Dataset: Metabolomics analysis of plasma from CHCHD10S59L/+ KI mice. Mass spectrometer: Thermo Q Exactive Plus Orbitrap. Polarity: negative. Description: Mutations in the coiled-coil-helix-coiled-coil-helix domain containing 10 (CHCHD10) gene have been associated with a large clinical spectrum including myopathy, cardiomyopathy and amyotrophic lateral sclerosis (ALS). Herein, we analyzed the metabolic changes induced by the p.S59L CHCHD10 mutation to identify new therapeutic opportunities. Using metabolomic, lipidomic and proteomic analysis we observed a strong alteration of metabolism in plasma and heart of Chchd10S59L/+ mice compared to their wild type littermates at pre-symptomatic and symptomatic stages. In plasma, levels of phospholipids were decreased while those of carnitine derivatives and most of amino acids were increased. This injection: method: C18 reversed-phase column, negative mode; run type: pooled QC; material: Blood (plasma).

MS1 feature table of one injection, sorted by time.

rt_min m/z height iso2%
11.43 285.165 1.7e5 -
11.43 292.154 2.5e5 -
11.43 287.223 2.7e5 -
11.43 279.122 1.9e5 -
11.44 211.134 6.6e5 -
11.44 664.309 4.4e5 -
11.44 732.297 1.7e5 -
11.44 299.187 9.6e5 -
11.45 117.918 7.8e5 -
11.45 331.213 2.2e5 -
11.46 662.294 4.9e5 -
11.46 530.280 2.9e5 -
11.46 118.926 2.9e5 -
11.46 267.161 5.3e5 -
11.46 256.903 3.0e5 -
11.46 342.229 2.2e5 -
11.47 230.986 2.2e5 -
11.48 354.228 1.7e5 -
11.48 254.906 3.1e5 -
11.48 225.149 1.8e5 -
11.49 333.130 9.9e5 -
11.49 395.100 2.4e5 -
11.49 401.117 4.5e5 -
11.49 411.287 4.5e5 -
11.49 327.113 3.2e5 -
11.50 469.105 2.2e5 -
11.50 347.185 4.1e5 -
11.50 284.224 3.1e5 -
11.51 329.197 1.1e6 -
11.51 351.179 3.0e5 -
11.51 270.172 2.4e5 -
11.51 353.234 7.1e5 -
11.51 118.926 3.2e5 -
11.52 395.292 1.7e5 -
11.53 255.160 5.5e5 -
11.53 377.234 1.7e5 -
11.53 242.082 1.6e5 -
11.54 514.285 3.8e5 -
11.54 114.989 1.7e5 -
11.55 405.265 5.3e5 -
11.55 473.253 1.8e5 -
11.55 355.250 1.6e5 -
11.56 399.203 9.5e5 4
11.56 117.918 7.9e5 -
11.56 118.926 3.0e5 -
11.56 323.223 1.8e5 -
11.56 431.229 1.7e5 -
11.57 333.208 3.1e5 -
11.57 416.375 2.5e5 -
11.58 187.133 7.5e5 -
11.58 326.234 3.5e5 -
11.58 228.160 2.6e5 -
11.58 476.272 2.3e5 -
11.58 295.155 1.9e5 -
11.58 352.250 1.9e5 -
11.58 255.122 1.9e5 -
11.58 408.284 1.8e5 -
11.59 349.203 5.8e5 -
11.59 227.165 9.7e5 -
11.59 341.234 4.5e5 -
11.60 157.086 3.9e5 -
11.60 338.196 3.7e5 -
11.60 343.249 6.9e5 -
11.60 303.218 2.2e5 -
11.61 229.181 8.8e5 -
11.61 239.165 1.6e5 -
11.61 201.149 4.4e5 -
11.61 530.280 2.3e5 -
11.62 354.229 4.2e5 -
11.62 213.149 8.4e5 -
11.62 387.240 3.6e5 -
11.62 283.156 1.9e5 -
11.63 475.268 7.9e5 -
11.63 407.281 6.6e5 -
11.63 543.256 2.7e5 -
11.63 290.140 2.1e5 -
11.64 302.026 4.7e5 -
11.64 293.213 2.3e5 -
11.64 253.145 1.8e5 -
11.65 146.960 5.8e5 -
11.65 351.179 4.7e5 -
11.65 473.253 3.1e5 -
11.65 304.023 1.8e5 -
11.66 511.249 3.3e5 -
11.66 395.206 2.9e5 -
11.66 118.926 2.7e5 -
11.66 342.229 2.3e5 -
11.66 311.223 9.7e5 -
11.66 237.150 1.6e5 -
11.67 379.211 2.1e5 -
11.67 473.328 2.0e5 -
11.67 281.137 1.7e5 -
11.67 245.176 1.7e5 -
11.67 307.192 6.2e5 -
11.67 208.098 1.8e5 -
11.69 225.150 2.8e5 -
11.69 254.176 2.4e5 -
11.69 411.238 1.9e5 -
11.69 344.253 1.6e5 -
11.70 353.234 1.1e6 -
11.70 197.118 1.7e5 -
11.70 421.222 2.5e5 -
11.71 282.208 1.8e5 -
11.71 273.208 6.7e5 -
11.71 241.145 3.9e5 -
11.71 301.166 1.6e5 -
11.72 316.250 9.6e5 -
11.72 351.218 4.9e5 -
11.72 193.086 2.1e5 -
11.72 313.203 1.8e5 -
11.72 554.311 2.1e5 -
11.73 225.111 1.9e5 -
11.73 355.069 2.2e5 -
11.73 287.082 2.1e5 -
11.73 157.122 1.9e5 -
11.73 423.057 1.9e5 -
11.73 251.165 1.8e5 -
11.74 257.049 9.6e5 -
11.74 491.044 1.9e5 -
11.74 393.266 3.0e5 -
11.75 421.156 4.2e5 39
11.75 499.172 3.9e5 -
11.75 286.052 3.7e5 -
11.75 118.926 3.2e5 -
11.75 511.249 4.0e5 -
11.75 342.229 2.0e5 -
11.75 517.131 1.8e5 -
11.76 452.303 6.0e5 -
11.76 351.180 4.8e5 -
11.76 256.192 3.5e5 -
11.76 315.218 1.9e5 -
11.77 354.229 2.7e5 -
11.77 249.150 2.0e5 -
11.78 464.302 7.0e5 -
11.78 339.218 4.9e5 -
11.78 118.926 2.9e5 -
11.78 532.290 1.6e5 -
11.78 429.250 2.1e5 -
11.78 323.223 1.7e5 -
11.79 365.195 5.0e5 -
11.79 298.239 1.7e5 -
11.79 347.146 4.3e5 -
11.79 415.133 1.9e5 -
11.80 455.275 4.3e5 -
11.80 523.262 2.2e5 -
11.81 360.276 8.6e5 -
11.81 118.926 2.8e5 -
11.82 146.960 5.6e5 -
11.83 556.327 3.2e5 -
11.84 269.176 3.1e5 -
11.84 394.891 1.7e5 -
11.84 194.924 2.1e5 -
11.84 377.271 1.6e5 -
11.87 118.926 3.0e5 -
11.87 281.176 1.8e5 -
11.87 333.208 3.2e5 -
11.88 437.291 2.5e5 -
11.88 241.181 8.0e5 -
11.89 646.298 2.9e5 -
11.89 169.086 1.8e5 -
11.89 253.181 1.7e5 -
11.89 284.224 1.6e5 -
11.89 355.211 7.0e5 -
11.89 423.198 2.2e5 -
11.90 377.195 5.0e5 -
11.90 197.118 2.0e5 -
11.91 501.170 2.6e5 -
11.91 377.234 1.8e5 -
11.91 375.218 1.6e5 -
11.91 311.185 7.1e5 -
11.91 433.183 5.6e5 -
11.91 349.203 2.9e5 -
11.91 427.165 1.6e5 -
11.92 379.172 2.5e5 -
11.93 487.344 2.9e5 -
11.93 533.349 1.7e5 -
11.93 648.314 3.8e5 10
11.93 349.239 2.3e5 -
11.93 114.989 1.9e5 -
11.93 716.302 1.6e5 -
11.94 342.229 1.9e5 -
11.95 283.153 2.8e5 -
11.95 117.918 8.0e5 -
11.96 118.926 2.8e5 -
11.96 441.316 2.8e5 -
11.97 201.149 5.0e5 -
11.97 353.234 3.6e5 -
11.97 146.960 5.7e5 -
11.97 301.239 3.3e5 -
11.98 270.208 3.5e5 -
11.98 253.145 2.6e5 -
11.98 117.918 7.9e5 -
12.00 327.218 6.7e5 -
12.00 146.997 2.0e5 -
12.00 447.198 8.6e5 -
12.00 515.186 3.0e5 -
12.00 449.328 2.2e5 -
12.00 441.181 1.9e5 -
12.01 250.112 2.3e5 -
12.02 307.153 3.2e5 -
12.02 423.199 2.6e5 -
12.02 279.160 2.5e5 -
12.02 439.166 1.6e5 -
12.02 411.287 1.6e5 -
12.02 117.918 7.6e5 -
12.02 445.183 6.6e5 -
12.02 391.138 3.6e5 -
12.02 513.170 2.5e5 -
12.03 355.211 6.3e5 -
12.03 209.118 3.1e5 -
12.03 359.208 1.9e5 -
12.03 241.181 3.7e5 -
12.04 227.165 3.3e5 -
12.04 359.245 2.6e5 -
12.04 117.918 8.7e5 -
12.04 437.291 2.9e5 -
12.04 314.242 2.2e5 -
12.04 510.254 1.8e5 -
12.05 285.207 3.3e5 -
12.05 391.287 1.9e5 -
12.07 283.192 8.6e5 -
12.07 304.192 2.7e5 -
12.07 381.227 2.0e5 -
12.07 313.239 1.0e6 -
12.07 373.203 2.5e5 -
12.07 211.134 2.5e5 -
12.08 341.234 2.3e5 -
12.08 347.185 1.9e5 -
12.09 279.197 8.4e5 -
12.09 361.161 3.7e5 -
12.09 118.926 2.8e5 -
12.09 367.192 3.3e5 -
12.09 384.276 1.8e5 -
12.10 295.192 1.9e5 -
12.10 146.960 6.7e5 -
12.10 340.250 4.5e5 -
12.10 118.926 3.1e5 -
12.11 604.327 3.1e5 -
12.11 628.327 1.9e5 -
12.11 280.983 1.9e5 -
12.12 255.070 1.7e5 -
12.12 381.240 2.5e5 -
12.12 344.980 1.8e5 -
12.14 405.229 2.8e5 -
12.14 345.132 2.5e5 -
12.14 441.250 1.9e5 30
12.15 375.255 2.4e5 -
12.15 611.243 1.6e5 -
12.16 543.256 4.2e5 -
12.16 229.144 2.4e5 -
12.17 514.285 4.7e5 -
12.17 310.239 3.3e5 -
12.17 221.154 2.9e5 -
12.17 267.197 1.0e6 -
12.17 383.242 5.1e5 -
12.17 530.280 2.1e5 -
12.18 325.239 2.2e5 -
12.18 114.989 1.6e5 -
12.19 298.157 2.8e5 -
12.19 201.113 2.1e5 -
12.19 451.230 1.8e5 -
12.19 357.229 1.0e6 -
12.19 582.343 4.2e5 12
12.19 379.211 2.8e5 -
12.19 648.314 2.0e5 -
12.20 301.239 4.6e5 -
12.20 255.197 8.6e5 -
12.20 118.926 2.9e5 -
12.20 483.363 2.5e5 -
12.20 117.918 8.2e5 -
12.21 415.271 4.2e5 -
12.21 377.195 2.7e5 -
12.21 257.212 1.1e6 -
12.21 269.213 7.5e5 -
12.21 325.200 2.2e5 -
12.22 447.162 1.9e5 -
12.24 485.216 5.2e5 -
12.24 457.333 3.6e5 -
12.24 507.198 1.8e5 -
12.25 241.181 4.2e5 -
12.25 118.926 2.5e5 -
12.26 342.265 1.1e6 -
12.28 313.239 5.0e5 -
12.29 293.213 4.6e5 -
12.29 256.192 2.9e5 -
12.29 291.197 2.8e5 -
12.29 171.102 5.0e5 -
12.29 385.224 2.0e5 -
12.30 335.223 1.1e6 -
12.30 229.181 3.6e5 -
12.30 403.211 2.1e5 -
12.30 359.223 2.2e5 -
12.31 118.926 3.0e5 -
12.31 329.197 1.8e5 -
12.32 215.165 2.2e5 -
12.33 371.244 9.8e5 -
12.33 357.229 7.6e5 6
12.33 379.211 2.5e5 -
12.33 393.227 2.5e5 -
12.33 114.989 2.1e5 -
12.33 249.032 1.9e5 -
12.33 295.228 3.6e5 -
12.33 660.343 2.0e5 -
12.33 301.239 4.4e5 -
12.36 340.250 3.0e5 -
12.37 457.333 4.1e5 -
12.37 383.242 4.0e5 -
12.37 503.338 1.9e5 -
12.37 297.207 1.7e5 -
12.37 84.989 2.1e5 -
12.37 525.320 1.9e5 -
12.37 117.918 9.1e5 -
12.37 393.250 5.5e5 -
12.37 648.245 5.1e5 -
12.37 510.253 4.3e5 -
12.37 716.232 2.3e5 -
12.37 513.137 2.0e5 -
12.38 311.180 2.3e5 -
12.38 342.265 1.0e6 -
12.39 307.190 8.8e5 -
12.39 344.281 4.6e5 -
12.39 445.258 4.0e5 -
12.39 375.177 3.0e5 -
12.39 337.239 2.8e5 -
12.39 270.216 2.5e5 -
12.40 313.182 4.1e5 -
12.41 117.924 3.4e5 -
12.41 381.169 2.1e5 -
12.41 310.239 4.9e5 -
12.42 417.229 6.9e5 -
12.42 337.200 1.9e5 -
12.43 291.161 5.3e5 -
12.43 445.150 4.0e5 -
12.44 385.200 4.0e5 -
12.44 555.216 2.6e5 -
12.45 117.918 9.8e5 -
12.45 378.166 2.5e5 -
12.46 323.223 2.9e5 -
12.47 267.197 4.2e5 -
12.48 407.203 2.3e5 -
12.48 483.305 1.7e5 -
12.49 339.216 4.4e5 -
12.49 393.227 6.5e5 -
12.49 309.102 2.6e5 -
12.50 312.255 2.3e5 -
12.51 223.110 2.0e5 -
12.51 787.239 2.4e5 -
12.51 461.214 1.8e5 -
12.52 100.925 3.5e5 -
12.52 640.231 2.1e5 -
12.53 118.926 3.6e5 -
12.53 854.223 2.6e5 -
12.53 848.206 2.5e5 -
12.53 662.216 1.7e5 -
12.53 786.235 6.9e5 -
12.53 780.219 3.8e5 -
12.53 713.234 2.6e5 -
12.53 645.248 3.7e5 -
12.53 572.244 3.4e5 -
12.54 654.204 2.0e5 -
12.55 117.918 9.5e5 -
12.55 261.044 2.2e5 -
12.55 443.302 1.8e5 -
12.55 281.213 1.7e5 -
12.55 644.243 9.4e5 -
12.55 585.274 1.8e5 -
12.56 243.160 2.3e5 -
12.57 297.207 3.1e5 -
12.57 267.197 2.7e5 -
12.57 337.239 2.1e5 -
12.57 499.192 1.8e5 -
12.57 712.231 6.2e5 -
12.57 431.203 4.5e5 -
12.57 100.932 2.0e5 -
12.57 407.242 1.9e5 -
12.58 385.260 7.8e5 -
12.60 619.290 4.0e5 -
12.60 582.340 2.7e5 -
12.61 355.250 2.0e5 -
12.62 117.918 1.1e6 -
12.62 279.128 3.1e5 -
12.62 431.244 2.3e5 -
12.62 269.213 9.5e5 -
12.62 361.200 6.9e5 -
12.62 335.060 2.5e5 -
12.62 100.932 2.1e5 -
12.63 118.926 3.4e5 -
12.63 429.188 2.7e5 -
12.63 237.100 2.7e5 -
12.64 648.245 6.2e5 -
12.64 238.092 1.6e5 -
12.65 304.084 3.1e5 -
12.65 716.232 3.0e5 -
12.66 317.213 4.9e5 -
12.66 192.928 4.8e5 -
12.66 649.248 2.2e5 -
12.66 581.260 5.5e5 -
12.66 545.277 2.2e5 -
12.67 255.197 2.2e5 -
12.67 146.960 5.5e5 -
